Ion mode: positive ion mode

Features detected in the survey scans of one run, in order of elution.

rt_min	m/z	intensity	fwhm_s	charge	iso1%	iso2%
10.89	242.897	9.1e0	3	-	-	-
10.90	100.960	7.1e0	5	-	-	-
10.91	243.890	1.0e1	9	-	-	-
10.91	169.980	9.1e0	3	-	-	-
10.91	330.123	7.1e0	4	-	-	-
10.92	130.969	3.0e1	29	-	-	-
10.92	146.975	8.1e0	5	-	-	-
10.92	114.973	7.3e0	7	-	-	-
10.92	101.011	7.1e0	7	-	-	-
10.93	130.012	1.1e1	7	-	-	-
10.93	158.009	1.7e1	4	-	-	-
10.93	112.520	1.5e1	11	-	-	-
10.94	110.520	1.0e1	3	-	-	-
10.95	145.958	1.1e1	3	-	-	-
10.95	165.986	9.1e0	7	-	-	-
10.97	128.957	3.5e1	11	-	-	-
10.97	156.982	1.2e1	4	-	-	-
10.97	169.985	1.1e1	3	-	-	-
10.98	258.907	7.2e0	5	-	-	-
10.98	102.130	6.1e0	6	-	-	-
10.99	112.960	1.4e1	6	-	-	-
10.99	117.964	8.1e0	5	-	-	-
10.99	270.905	6.1e0	3	-	-	-
10.99	149.029	5.7e0	6	-	-	-
11.00	100.013	9.1e0	3	-	-	-
11.03	130.009	1.0e1	7	-	-	-
11.03	307.191	8.1e0	5	-	-	-
11.04	130.970	2.4e1	12	-	-	-
11.04	159.972	1.0e1	3	-	-	-
11.05	140.999	1.7e1	7	-	-	-
11.06	114.964	6.0e0	3	-	-	-
11.08	278.228	4.1e1	6	-	-	-
11.08	559.174	1.4e1	7	-	-	-
11.08	696.442	5.1e0	3	-	-	-
11.09	307.204	6.1e0	4	-	-	-
11.09	182.986	3.0e1	3	-	-	-
11.09	111.520	2.1e1	5	-	-	-
11.11	100.014	1.1e1	3	-	-	-
11.11	102.094	1.1e1	9	-	-	-
11.12	201.010	1.5e1	7	-	-	-
11.13	128.953	2.7e1	13	-	-	-
11.14	142.965	8.1e0	3	-	-	-
11.14	100.958	5.1e0	5	-	-	-
11.15	186.959	2.7e1	4	-	-	-
11.15	467.142	9.1e0	6	-	-	-
11.15	117.960	1.4e1	3	-	-	-
11.15	144.985	9.1e0	3	-	-	-
11.16	110.020	3.6e1	79	-	-	-
11.16	140.998	1.5e1	5	-	-	-
11.17	143.963	2.8e1	6	-	-	-
11.18	115.969	2.2e1	7	-	-	-
11.18	159.972	1.2e1	4	-	-	-
11.18	732.296	8.1e0	4	-	-	-
11.19	184.991	2.3e1	11	-	-	-
11.19	100.011	1.1e1	5	-	-	-
11.19	412.211	9.1e0	11	-	-	-
11.20	527.237	2.0e1	5	-	-	-
11.20	241.893	1.8e1	8	-	-	-
11.20	487.255	4.1e1	14	-	-	-
11.20	506.262	1.5e1	3	-	-	-
11.20	355.293	7.1e0	7	-	-	-
11.22	139.990	3.5e1	28	-	-	-
11.22	288.623	7.1e0	4	-	-	-
11.24	145.955	1.6e1	6	-	-	-
11.25	467.141	1.1e1	8	-	-	-
11.26	537.305	1.5e1	5	-	-	-
11.26	145.929	6.1e0	4	-	-	-
11.27	637.209	1.1e1	8	-	-	-
11.28	128.953	2.8e1	17	-	-	-
11.29	568.229	1.1e1	4	-	-	-
11.29	581.284	7.1e0	6	-	-	-
11.30	558.166	2.7e1	8	-	-	-
11.30	528.242	1.3e1	4	-	-	-
11.30	1010.508	7.1e0	4	-	-	-
11.31	201.004	1.4e1	4	-	-	-
11.31	596.303	1.1e1	3	-	-	-
11.31	307.196	8.1e0	4	-	-	-
11.31	562.263	7.1e0	5	-	-	-
11.31	184.988	2.4e1	7	-	-	-
11.31	633.207	2.4e1	8	-	-	-
11.31	469.231	2.3e1	5	-	-	-
11.32	112.521	1.1e1	4	-	-	-
11.33	1009.520	1.0e1	3	-	-	-
11.33	337.167	7.5e0	2	-	-	-
11.34	113.017	1.5e1	14	-	-	-
11.34	469.113	1.2e1	5	-	-	-
11.34	100.012	1.1e1	5	-	-	-
11.34	144.981	1.0e1	4	-	-	-
11.34	101.012	9.7e0	6	-	-	-
11.34	140.956	9.2e0	9	-	-	-
11.35	523.284	3.0e1	6	-	-	-
11.35	154.998	2.7e1	14	-	-	-
11.35	241.891	2.3e1	5	-	-	-
11.35	112.967	1.3e1	6	-	-	-
11.35	240.099	9.1e0	7	-	-	-
11.35	521.628	6.1e0	4	-	-	-
11.36	143.963	2.4e1	6	-	-	-
11.36	488.254	1.7e1	6	-	-	-
11.36	201.013	1.9e1	7	-	-	-
11.36	117.968	7.1e0	5	-	-	-
11.37	469.241	3.1e1	12	-	-	-
11.37	102.093	1.4e1	8	-	-	-
11.38	542.330	1.3e1	3	-	-	-
11.39	546.816	5.1e0	2	-	-	-
11.40	452.248	3.2e1	4	-	-	-
11.40	507.260	2.2e1	4	-	-	-
11.40	287.637	1.6e1	5	-	-	-
11.40	114.970	8.1e0	3	-	-	-
11.40	169.988	8.1e0	5	-	-	-
11.42	139.992	3.7e1	11	-	-	-
11.42	186.962	3.3e1	4	-	-	-
11.42	112.516	2.4e1	3	-	-	-
11.42	293.217	9.6e0	5	-	-	-
11.44	165.987	1.2e1	6	-	-	-
11.45	537.305	3.8e1	3	-	-	-
11.45	532.342	2.8e1	3	-	-	-
11.45	223.991	1.0e1	5	-	-	-
11.45	159.965	9.5e0	4	-	-	-
11.45	619.261	9.1e0	4	-	-	-
11.46	261.227	3.5e1	7	-	-	-
11.46	633.201	2.7e1	6	-	-	-
11.47	354.282	4.1e1	4	-	-	-
11.47	637.207	1.8e1	5	-	-	-
11.47	334.244	1.2e1	3	-	-	-
11.47	243.215	7.4e0	4	-	-	-
11.47	635.203	4.0e1	9	-	-	-
11.47	601.255	7.1e0	5	-	-	-
11.48	470.247	9.1e0	5	-	-	-
11.48	102.012	7.1e0	6	-	-	-
11.49	158.965	4.7e1	12	-	-	-
11.49	482.336	1.2e1	5	-	-	-
11.50	182.978	2.4e1	4	-	-	-
11.51	333.244	3.7e1	4	-	-	-
11.51	101.510	1.0e1	3	-	-	-
11.52	101.013	6.9e0	4	-	-	-
11.52	546.370	6.1e0	4	-	-	-
11.53	130.970	2.5e1	7	-	-	-
11.53	241.886	2.2e1	13	-	-	-
11.53	243.890	1.8e1	4	-	-	-
11.53	117.960	1.2e1	13	-	-	-
11.53	143.966	3.5e1	3	-	-	-
11.53	469.245	2.7e1	2	-	-	-
11.53	259.196	7.1e0	4	-	-	-
11.53	515.317	6.1e0	3	-	-	-
11.54	293.217	1.0e1	5	-	-	-
11.54	569.231	1.0e1	5	-	-	-
11.54	125.975	7.9e0	5	-	-	-
11.55	275.210	1.0e1	6	-	-	-
11.56	185.990	1.0e1	4	-	-	-
11.57	115.966	2.5e1	37	-	-	-
11.57	112.516	1.9e1	8	-	-	-
11.57	558.167	1.2e1	5	-	-	-
11.59	469.238	4.2e1	3	-	-	-
11.60	489.261	2.2e1	4	-	-	-
11.60	530.249	5.1e0	5	-	-	-
11.61	559.183	1.2e1	4	-	-	-
11.62	507.281	3.5e1	4	-	-	-
11.62	201.012	1.5e1	11	-	-	-
11.62	101.508	1.0e1	5	-	-	-
11.63	114.971	6.1e0	6	-	-	-
11.64	469.231	3.7e1	4	1	43	-
11.64	497.309	1.0e1	4	-	-	-
11.64	101.967	6.1e0	3	-	-	-
11.64	128.954	2.4e1	6	-	-	-
11.65	333.249	4.4e1	11	-	-	-
11.65	507.271	3.3e1	5	-	-	-
11.65	101.071	1.3e1	5	-	-	-
11.66	560.197	1.1e1	5	-	-	-
11.66	563.200	1.0e1	2	-	-	-
11.66	566.209	5.1e0	5	-	-	-
11.67	110.019	3.6e1	10	-	-	-
11.67	165.992	1.2e1	3	-	-	-
11.67	516.332	5.1e0	4	-	-	-
11.68	158.964	4.4e1	20	-	-	-
11.68	497.317	1.6e1	4	-	-	-
11.69	537.304	3.7e1	5	-	-	-
11.69	261.223	2.7e1	4	-	-	-
11.69	112.517	1.5e1	3	-	-	-
11.69	336.263	3.2e1	4	-	-	-
11.69	568.233	2.0e1	4	-	-	-
11.69	141.004	1.2e1	7	-	-	-
11.69	280.240	6.1e0	5	-	-	-
11.70	261.228	2.9e1	5	-	-	-
11.70	241.891	2.7e1	4	-	-	-
11.70	570.250	7.1e0	5	-	-	-
11.71	102.031	9.1e0	9	-	-	-
11.71	142.985	8.1e0	7	-	-	-
11.71	617.238	7.1e0	6	-	-	-
11.72	579.286	3.4e1	8	-	-	-
11.72	186.965	2.8e1	5	-	-	-
11.72	243.894	1.5e1	8	-	-	-
11.73	110.021	3.8e1	8	-	-	-
11.73	144.987	1.2e1	2	-	-	-
11.74	139.991	3.7e1	7	-	-	-
11.74	597.307	1.9e1	11	-	-	-
11.74	111.978	1.3e1	6	-	-	-
11.74	496.356	6.1e0	4	-	-	-
11.74	126.973	6.1e0	4	-	-	-
11.74	195.997	5.5e0	3	-	-	-
11.75	258.905	7.1e0	5	-	-	-
11.75	125.967	1.2e1	4	-	-	-
11.75	156.987	9.4e0	6	-	-	-
11.77	580.297	1.1e1	4	-	-	-
11.78	140.999	2.0e1	11	-	-	-
11.80	158.003	1.4e1	7	-	-	-
11.80	101.509	9.1e0	13	-	-	-
11.81	337.277	4.5e1	17	-	-	-
11.81	102.093	1.2e1	7	-	-	-
11.81	520.323	7.6e0	5	-	-	-
11.83	279.239	4.3e1	11	-	-	-
11.83	113.019	1.7e1	4	-	-	-
11.83	144.988	1.1e1	2	-	-	-
11.84	101.011	7.7e0	2	-	-	-
11.84	153.960	7.1e0	4	-	-	-
11.85	115.969	3.1e1	3	-	-	-
11.86	489.263	1.4e1	6	-	-	-
11.86	201.010	1.4e1	4	-	-	-
11.86	280.239	1.0e1	3	-	-	-
11.88	169.979	1.0e1	4	-	-	-
11.88	130.018	7.1e0	2	-	-	-
11.89	113.016	1.5e1	3	-	-	-
11.89	496.323	1.3e1	5	-	-	-
11.90	243.893	1.4e1	6	-	-	-
11.91	128.955	2.8e1	8	-	-	-
11.91	415.306	7.1e0	5	-	-	-
11.92	446.313	8.1e0	3	-	-	-
11.93	467.358	9.1e0	7	-	-	-
11.93	245.880	8.1e0	4	-	-	-
11.93	101.008	7.1e0	4	-	-	-
11.94	130.966	1.7e1	3	-	-	-
11.94	322.306	1.6e1	2	-	-	-
11.94	512.422	8.1e0	6	-	-	-
11.95	156.987	1.1e1	3	-	-	-
11.95	124.958	7.1e0	5	-	-	-
11.95	130.008	6.1e0	4	-	-	-
11.96	433.229	1.7e1	4	-	-	-
11.97	366.326	3.0e1	5	-	-	-
11.97	616.462	6.9e0	2	-	-	-
11.97	424.365	2.7e1	5	-	-	-
11.97	140.956	1.1e1	4	-	-	-
11.98	186.974	3.3e1	5	-	-	-
11.98	322.297	1.5e1	4	-	-	-
11.98	213.886	5.1e0	3	-	-	-
12.00	380.334	4.5e1	7	-	-	-
12.00	141.000	2.0e1	5	-	-	-
12.00	182.960	1.1e1	3	-	-	-
12.00	108.970	6.1e0	3	-	-	-
12.00	171.150	5.1e0	3	-	-	-
12.01	154.988	2.8e1	7	1	11	-
12.01	101.074	1.0e1	10	-	-	-
12.02	111.521	3.4e1	47	-	-	-
12.02	113.018	1.8e1	8	-	-	-
12.02	102.094	1.1e1	6	-	-	-
12.02	112.516	2.0e1	19	-	-	-
12.02	498.405	1.7e1	6	-	-	-
12.02	111.978	1.3e1	3	-	-	-
12.02	145.955	1.3e1	8	-	-	-
12.02	416.307	5.1e0	4	-	-	-
12.03	137.967	1.0e1	3	-	-	-
12.04	143.963	3.7e1	17	-	-	-
12.04	201.013	1.2e1	6	-	-	-
12.04	142.986	1.0e1	4	-	-	-
12.05	379.308	4.3e1	9	-	-	-
12.05	144.978	9.1e0	5	-	-	-
12.06	101.070	8.1e0	6	-	-	-
12.08	100.012	1.9e1	17	-	-	-
12.08	110.520	8.8e0	5	-	-	-
12.08	160.977	5.6e0	8	-	-	-
12.08	529.420	1.7e1	3	-	-	-
12.08	533.368	1.0e1	4	-	-	-
12.08	185.988	9.1e0	5	-	-	-
12.09	291.261	2.5e1	8	-	-	-
12.09	322.294	2.0e1	6	-	-	-
12.10	440.357	5.0e1	7	-	-	-
12.10	468.382	2.7e1	6	-	-	-
12.10	441.379	2.0e1	4	-	-	-
12.11	115.968	2.9e1	16	-	-	-
12.11	130.970	1.5e1	12	-	-	-
12.11	243.891	1.4e1	9	-	-	-
12.11	102.099	6.2e0	4	-	-	-
12.11	183.982	6.1e0	3	-	-	-
12.12	336.297	4.0e1	5	-	-	-
12.12	424.357	3.5e1	7	-	-	-
12.12	322.302	1.9e1	5	-	-	-
12.12	223.994	1.1e1	4	-	-	-
12.12	556.461	5.1e0	4	-	-	-
12.13	445.319	4.9e1	4	-	-	-
12.13	102.133	7.1e0	3	-	-	-
12.13	410.355	5.0e1	8	1	29	-
12.13	184.988	3.5e1	38	-	-	-
12.13	112.520	2.1e1	8	-	-	-
12.13	352.305	1.9e1	4	-	-	-
12.13	241.891	1.9e1	2	-	-	-
12.13	158.005	1.5e1	20	-	-	-
12.14	158.964	4.6e1	16	-	-	-
12.14	415.306	3.0e1	13	-	-	-
12.15	139.990	4.7e1	19	-	-	-
12.16	137.969	1.2e1	5	-	-	-
12.18	145.955	1.7e1	6	-	-	-
12.18	117.961	1.2e1	4	-	-	-
12.18	433.238	1.2e1	4	-	-	-
12.18	159.970	1.1e1	5	-	-	-
12.18	142.988	1.1e1	6	-	-	-
12.18	459.346	7.1e0	5	-	-	-
12.19	112.962	1.1e1	8	-	-	-
12.19	100.958	7.2e0	3	-	-	-
12.21	277.193	1.7e1	6	-	-	-
12.21	101.071	1.3e1	6	-	-	-
12.22	182.976	4.3e1	3	-	-	-
12.22	523.361	1.7e1	8	-	-	-
12.22	498.361	1.5e1	4	-	-	-
12.23	185.993	1.0e1	7	-	-	-
12.25	140.998	2.3e1	4	-	-	-
12.25	138.986	1.0e1	4	-	-	-
12.25	178.987	1.0e1	2	-	-	-
12.25	488.369	1.0e1	5	-	-	-
12.25	313.923	8.1e0	3	-	-	-
12.27	137.971	1.2e1	7	-	-	-
12.27	196.001	7.1e0	4	-	-	-
12.28	142.984	1.7e1	5	-	-	-
12.28	371.296	1.5e1	4	-	-	-
12.28	145.961	1.3e1	6	-	-	-
12.28	102.089	1.0e1	8	-	-	-
12.28	110.974	5.1e0	6	-	-	-
12.29	159.965	7.5e0	7	-	-	-
12.30	114.075	8.8e0	4	-	-	-
12.30	459.324	6.3e0	4	-	-	-
12.31	112.517	2.0e1	8	-	-	-
12.31	415.313	1.1e1	5	-	-	-
12.31	103.953	6.1e0	3	-	-	-
12.32	101.074	1.4e1	3	-	-	-
12.33	158.961	3.2e1	4	-	-	-
12.34	335.269	2.1e1	6	-	-	-
12.34	102.510	8.1e0	6	-	-	-
12.35	113.964	3.9e1	5	-	-	-
12.35	145.955	1.6e1	10	-	-	-
12.35	140.952	1.1e1	4	-	-	-
12.35	241.886	2.6e1	10	-	-	-
12.36	110.020	3.6e1	67	-	-	-
12.36	243.893	1.8e1	5	-	-	-
12.36	201.015	1.2e1	8	-	-	-
12.37	143.960	3.4e1	12	-	-	-
12.37	158.967	2.9e1	5	-	-	-
12.37	112.520	2.9e1	5	-	-	-
12.37	138.979	8.1e0	3	-	-	-
12.37	109.023	6.1e0	5	-	-	-
12.37	205.198	5.1e0	6	-	-	-
12.39	143.964	4.3e1	16	-	-	-
12.39	125.969	1.4e1	4	-	-	-
12.40	128.957	1.8e1	3	-	-	-
12.40	101.069	1.3e1	5	-	-	-
12.40	245.882	8.1e0	5	-	-	-
12.41	137.965	1.0e1	6	-	-	-
12.41	102.092	1.3e1	8	-	-	-
12.42	115.966	3.1e1	9	-	-	-
12.43	223.991	1.4e1	5	-	-	-
12.43	101.506	1.2e1	7	-	-	-
12.44	143.000	8.4e0	3	-	-	-
12.47	522.357	3.7e1	6	-	-	-
12.47	100.955	7.1e0	5	-	-	-
12.48	243.891	1.9e1	7	-	-	-
12.48	165.989	1.5e1	4	-	-	-
12.49	126.969	7.1e0	6	-	-	-
12.49	205.088	5.1e0	3	-	-	-
12.50	145.952	2.1e1	5	-	-	-
12.50	258.899	1.0e1	9	-	-	-
12.51	111.524	3.4e1	9	-	-	-
12.51	158.007	1.0e1	5	-	-	-
12.51	142.958	7.1e0	4	-	-	-
12.51	274.872	5.5e0	5	-	-	-
12.52	141.000	2.7e1	5	-	-	-
12.52	128.952	1.8e1	7	-	-	-
12.52	125.969	1.1e1	5	-	-	-
12.52	115.966	2.9e1	20	-	-	-
12.52	130.974	1.3e1	11	-	-	-
12.54	101.076	1.2e1	7	-	-	-
12.55	256.914	6.1e0	5	-	-	-
12.55	126.965	5.1e0	3	-	-	-
12.56	154.972	1.9e1	5	-	-	-
12.56	201.012	1.3e1	5	-	-	-
12.56	140.966	1.1e1	5	-	-	-
12.57	522.364	5.0e1	6	1	37	-
12.57	556.442	1.2e1	4	-	-	-
12.57	109.520	7.1e0	2	-	-	-
12.58	163.990	8.1e0	3	-	-	-
12.59	130.970	1.3e1	9	-	-	-
12.59	156.990	1.1e1	4	-	-	-
12.60	101.510	9.1e0	9	-	-	-
12.61	140.957	1.6e1	3	-	-	-
12.62	112.518	2.3e1	12	-	-	-
12.62	100.012	1.8e1	24	-	-	-
12.62	128.956	1.6e1	7	-	-	-
12.62	149.027	4.2e1	7	-	-	-
12.62	140.998	2.9e1	5	-	-	-
12.62	512.427	2.2e1	8	-	-	-
12.63	241.888	2.6e1	10	-	-	-
12.63	279.170	1.6e1	3	-	-	-
12.63	482.413	6.1e0	5	-	-	-
12.64	142.991	1.4e1	4	-	-	-
12.64	102.090	9.1e0	4	-	-	-
